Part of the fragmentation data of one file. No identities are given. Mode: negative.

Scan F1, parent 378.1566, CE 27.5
LARGE (over 30%): 61.9872
MEDIUM (5 to 30%): 59.0126 315.1609 319.2281
SMALL (up to 5%): 161.0242

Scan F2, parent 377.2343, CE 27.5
LARGE (over 30%): 59.0127 317.2130
MEDIUM (5 to 30%): 61.9873 299.2008 318.2167 377.2370
SMALL (up to 5%): 57.0334 99.0443 123.0809 219.9774 273.2237 341.1110

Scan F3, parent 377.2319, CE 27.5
LARGE (over 30%): 295.2285 317.2106
MEDIUM (5 to 30%): 59.0126 95.0492 195.1389 277.2177 278.1138 296.2318 318.2141 361.2001 377.2287
SMALL (up to 5%): 70.0341 113.0964 278.2214

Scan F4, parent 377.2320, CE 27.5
LARGE (over 30%): 59.0126 171.1023 277.2178 295.2285 317.2104 377.2309
MEDIUM (5 to 30%): 278.2213 296.2323 361.2014
SMALL (up to 5%): 61.9872 172.1054 318.2134

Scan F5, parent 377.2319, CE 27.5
LARGE (over 30%): 59.0126 277.2177 295.2285 377.2318
MEDIUM (5 to 30%): 171.1024 296.2316
SMALL (up to 5%): 278.2215 317.2106

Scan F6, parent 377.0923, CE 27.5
LARGE (over 30%): 96.9592 377.0921
MEDIUM (5 to 30%): 59.0126 113.0600 297.1354
SMALL (up to 5%): 57.0334 79.9563 85.0284 87.0442 95.0492 109.0286 111.0442 153.0918 157.0498 177.0914 191.0561

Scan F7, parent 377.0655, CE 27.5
LARGE (over 30%): 135.0445
MEDIUM (5 to 30%): 96.9592 179.0346 341.0884
SMALL (up to 5%): 59.0126 136.0479 297.1012 342.0921

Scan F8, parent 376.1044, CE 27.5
LARGE (over 30%): 191.0559
MEDIUM (5 to 30%): 59.0127 85.0285 87.0077 93.0336 173.0453 184.0402 202.0509 230.0674 257.1307 376.1045
SMALL (up to 5%): 67.0177 71.0127 71.0873 109.0285 111.0443 119.0491 127.0390 131.0497 137.0236 158.0606 163.0398 192.0593

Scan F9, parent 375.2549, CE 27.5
LARGE (over 30%): 375.2547
MEDIUM (5 to 30%): 55.0177 69.0334 73.0284 301.2178 319.2285
SMALL (up to 5%): 56.0210 59.0127 71.0490 165.1279 275.2384 302.2209 320.2312

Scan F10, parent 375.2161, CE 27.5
LARGE (over 30%): 293.2131 315.1950
MEDIUM (5 to 30%): 59.0127 185.1181 294.2165 375.2164
SMALL (up to 5%): 125.0965 149.0968 197.1181 316.1989

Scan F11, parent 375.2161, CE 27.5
LARGE (over 30%): 59.0127 293.2130 315.1947
MEDIUM (5 to 30%): 113.0963 171.1021 275.2021 294.2167 316.1977 375.2160
SMALL (up to 5%): 57.0333 99.0444 121.0655 121.1014 167.1073 179.1081 195.1388 217.0031 276.2061

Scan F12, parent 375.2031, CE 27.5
LARGE (over 30%): 59.0126
MEDIUM (5 to 30%): 315.1821
SMALL (up to 5%): 71.0126 101.0235 161.0455 375.2066

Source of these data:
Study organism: Solidago canadensis
Instrument: Q Exactive
Study: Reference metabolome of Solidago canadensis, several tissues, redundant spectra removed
